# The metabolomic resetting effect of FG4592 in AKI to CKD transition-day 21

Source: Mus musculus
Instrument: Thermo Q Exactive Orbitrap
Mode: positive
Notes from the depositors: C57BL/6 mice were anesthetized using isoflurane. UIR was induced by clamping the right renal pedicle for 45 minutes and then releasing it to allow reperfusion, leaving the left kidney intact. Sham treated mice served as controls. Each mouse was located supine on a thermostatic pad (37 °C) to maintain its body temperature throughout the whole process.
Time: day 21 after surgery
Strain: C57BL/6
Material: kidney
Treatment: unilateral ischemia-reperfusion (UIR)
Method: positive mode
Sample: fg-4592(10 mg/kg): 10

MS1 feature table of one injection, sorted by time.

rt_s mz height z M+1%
673 146.1 4.8e5 - -
673 228.2 3.3e5 - -
673 290.2 2.3e5 - -
674 132.1 3.2e6 - -
674 137.0 2.2e6 1 10
674 111.0 2.2e6 - -
674 331.2 1.4e6 - -
674 166.1 1.0e6 - -
674 146.1 3.1e5 - -
674 206.1 2.9e5 - -
674 152.1 2.3e5 - -
676 202.2 2.7e6 - -
676 340.2 7.0e5 - -
676 150.1 6.1e5 - -
676 295.2 4.3e5 - -
676 99.1 2.3e5 - -
677 113.0 1.9e6 - -
677 111.1 6.8e5 - -
677 107.1 5.3e5 - -
677 156.1 3.7e5 - -
677 142.0 3.4e5 - -
677 716.5 2.4e5 - -
677 181.1 2.1e5 - -
679 312.2 1.8e6 - -
679 136.1 8.6e5 - -
679 144.1 5.8e5 - -
679 159.1 5.1e5 - -
679 114.1 4.9e5 - -
679 181.0 3.3e5 - -
679 334.3 3.0e5 - -
679 172.1 2.5e5 - -
680 118.1 3.6e6 - -
680 533.3 3.4e6 1 29
680 480.3 2.5e6 1 30
680 462.3 1.7e6 1 31
680 538.3 1.5e6 1 32
680 123.1 1.3e6 - -
680 136.0 6.8e5 - -
680 169.1 4.9e5 - -
680 159.1 4.7e5 - -
680 110.5 3.7e5 - -
680 560.3 3.1e5 - -
682 101.1 1.7e6 - -
682 114.1 1.5e6 1 10
682 121.0 3.7e5 - -
682 187.1 2.7e5 - -
683 128.1 7.6e5 - -
683 151.1 4.8e5 - -
683 178.1 3.0e5 - -
685 144.1 1.1e6 - -
685 356.3 1.1e6 - -
685 101.1 9.3e5 - -
685 111.0 9.2e5 - -
685 194.1 6.5e5 1 20
685 286.2 5.0e5 - -
685 146.1 4.6e5 - -
685 141.1 4.5e5 - -
685 471.4 2.4e5 - -
686 137.0 2.4e6 - -
686 306.2 1.9e6 - -
686 378.3 1.4e6 - -
686 120.1 1.1e6 - -
686 171.1 7.5e5 - -
686 224.1 7.1e5 1 19
686 144.1 5.1e5 - -
686 181.0 3.7e5 - -
686 129.1 3.3e5 - -
686 191.1 3.2e5 - -
686 295.2 3.0e5 - -
686 571.4 2.7e5 - -
686 155.1 2.4e5 - -
688 118.1 3.4e6 1 11
688 171.1 2.2e6 - -
688 256.3 1.9e6 1 18
688 312.2 1.3e6 1 19
688 136.1 9.9e5 - -
688 129.1 5.8e5 - -
688 158.1 4.8e5 - -
688 371.2 4.7e5 - -
688 156.1 4.0e5 - -
688 186.1 2.9e5 - -
688 117.1 2.4e5 - -
689 155.1 9.4e5 - -
689 151.1 5.5e5 - -
689 146.1 4.5e5 - -
689 100.1 2.1e5 - -
692 194.1 6.5e5 - -
692 199.1 5.8e5 1 19
692 111.1 5.0e5 - -
692 202.1 4.0e5 - -
692 128.1 3.3e5 - -
692 206.1 3.2e5 - -
692 146.1 2.9e5 - -
692 100.1 2.7e5 - -
692 524.4 2.7e5 - -
694 101.1 1.0e6 - -
694 301.1 7.7e5 - -
694 466.2 5.7e5 - -
694 114.1 5.5e5 - -
694 141.1 4.2e5 - -
694 156.1 3.3e5 - -
695 166.1 2.0e6 - -
695 114.1 1.4e6 - -
695 274.2 9.3e5 - -
695 130.1 7.0e5 - -
695 224.1 5.5e5 - -
695 125.1 2.3e5 - -
695 782.6 2.3e5 - -
695 172.2 2.2e5 - -
695 137.1 2.2e5 - -
697 136.1 9.8e5 - -
697 271.1 5.4e5 - -
697 120.1 3.9e5 - -
697 129.1 3.1e5 - -
697 297.3 2.8e5 - -
697 138.1 2.7e5 - -
697 119.1 2.4e5 - -
699 357.3 7.6e5 - -
699 194.1 5.9e5 1 18
699 274.2 3.4e5 - -
699 169.1 2.1e5 - -
700 112.0 1.5e6 - -
700 379.3 7.4e5 - -
700 193.1 3.4e5 - -
700 119.1 3.3e5 - -
702 244.2 1.4e6 - -
702 144.1 9.6e5 - -
702 171.1 6.4e5 - -
702 130.1 4.5e5 - -
702 128.1 3.2e5 - -
702 100.1 2.7e5 - -
703 144.1 2.6e6 1 3
703 382.2 1.5e6 - -
703 104.1 9.8e5 - -
703 198.2 9.7e5 - -
703 180.2 6.5e5 - -
703 151.1 5.4e5 1 14
703 289.2 4.4e5 - -
703 141.1 4.3e5 - -
703 282.2 3.5e5 - -
703 250.0 2.2e5 - -
703 209.2 2.2e5 - -
703 163.1 2.2e5 - -
705 132.1 3.0e6 1 8
705 123.1 1.1e6 - -
705 128.1 8.8e5 - -
705 237.2 3.4e5 - -
706 137.0 2.4e6 1 15
706 171.1 2.2e6 1 11
706 120.1 1.2e6 1 7
706 316.2 6.3e5 1 17
706 151.1 5.8e5 - -
706 226.1 2.9e5 - -
706 337.1 2.8e5 - -
706 154.0 2.6e5 - -
708 315.1 3.6e6 1 13
708 518.3 5.4e5 - -
709 497.3 1.2e6 1 18
709 207.1 7.4e5 - -
709 224.1 7.1e5 - -
709 199.2 6.5e5 - -
709 129.1 5.3e5 - -
709 156.1 5.2e5 - -
711 268.2 2.3e6 - -
711 319.2 1.6e6 - -
711 260.3 1.6e6 - -
711 337.2 1.5e6 1 26
711 377.2 1.1e6 1 20
711 301.2 9.6e5 1 22
711 257.3 6.4e5 - -
711 297.2 4.2e5 - -
711 267.2 3.8e5 - -
711 128.1 3.5e5 - -
711 146.1 2.8e5 - -
712 137.0 2.4e6 - -
712 184.1 1.4e6 1 17
712 136.1 1.0e6 - -
712 185.1 8.7e5 - -
712 216.2 2.4e5 - -
714 152.1 2.4e5 - -
714 448.4 2.3e5 - -
715 132.1 3.0e6 - -
715 102.1 2.1e6 - -
715 212.0 1.7e6 - -
715 144.1 1.2e6 - -
715 401.3 1.1e6 - -
715 123.1 1.1e6 - -
715 304.3 7.4e5 - -
715 110.5 3.8e5 - -
715 193.1 3.2e5 - -
715 195.1 2.2e5 - -
717 114.1 1.5e6 - -
717 284.3 1.5e6 1 18
717 184.1 3.4e5 - -
717 253.1 3.0e5 - -
717 140.1 2.8e5 - -
717 272.2 2.7e5 - -
717 139.1 2.1e5 - -
718 246.2 1.3e6 1 18
718 214.2 1.0e6 - -
